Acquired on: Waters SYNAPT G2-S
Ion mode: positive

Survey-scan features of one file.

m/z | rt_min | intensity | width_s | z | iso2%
197.894 | 3.26 | 1.3e2 | 21 | - | -
275.861 | 3.26 | 1.0e2 | 5 | - | -
262.847 | 3.28 | 2.4e2 | 8 | - | -
125.981 | 3.28 | 2.0e2 | 13 | - | -
202.886 | 3.28 | 1.7e2 | 8 | - | -
184.917 | 3.28 | 1.7e2 | 7 | - | -
128.965 | 3.28 | 1.0e2 | 9 | - | -
307.855 | 3.28 | 7.0e1 | 9 | - | -
95.970 | 3.29 | 4.2e2 | 9 | - | -
241.875 | 3.29 | 3.8e2 | 7 | - | -
197.120 | 3.29 | 1.9e2 | 3 | - | -
92.963 | 3.29 | 1.6e2 | 8 | - | -
429.226 | 3.29 | 1.2e2 | 5 | - | -
302.808 | 3.29 | 9.2e1 | 11 | - | -
171.141 | 3.30 | 3.9e2 | 8 | - | -
191.928 | 3.30 | 3.4e2 | 7 | - | -
156.036 | 3.30 | 2.7e2 | 6 | - | -
201.878 | 3.30 | 2.2e2 | 22 | - | -
218.858 | 3.30 | 1.7e2 | 19 | - | -
161.090 | 3.30 | 1.6e2 | 17 | - | -
111.979 | 3.30 | 1.3e2 | 8 | - | -
109.964 | 3.30 | 9.9e1 | 8 | - | -
220.926 | 3.30 | 6.9e1 | 9 | - | -
176.977 | 3.32 | 2.3e2 | 21 | - | -
184.877 | 3.32 | 2.0e2 | 6 | - | -
94.962 | 3.32 | 1.9e2 | 10 | - | -
122.055 | 3.32 | 1.7e2 | 13 | - | -
195.923 | 3.32 | 1.5e2 | 17 | - | -
152.897 | 3.32 | 1.3e2 | 12 | - | -
183.105 | 3.35 | 2.9e2 | 6 | - | -
236.930 | 3.35 | 2.5e2 | 11 | - | -
120.005 | 3.35 | 1.4e2 | 6 | - | -
247.881 | 3.35 | 1.3e2 | 4 | - | -
149.018 | 3.37 | 2.5e2 | 9 | - | -
174.119 | 3.38 | 1.2e2 | 6 | - | -
295.823 | 3.39 | 2.3e2 | 10 | - | -
207.976 | 3.39 | 2.1e2 | 4 | - | -
138.965 | 3.39 | 2.0e2 | 12 | - | -
173.069 | 3.39 | 1.1e2 | 10 | - | -
214.907 | 3.40 | 3.5e2 | 14 | - | -
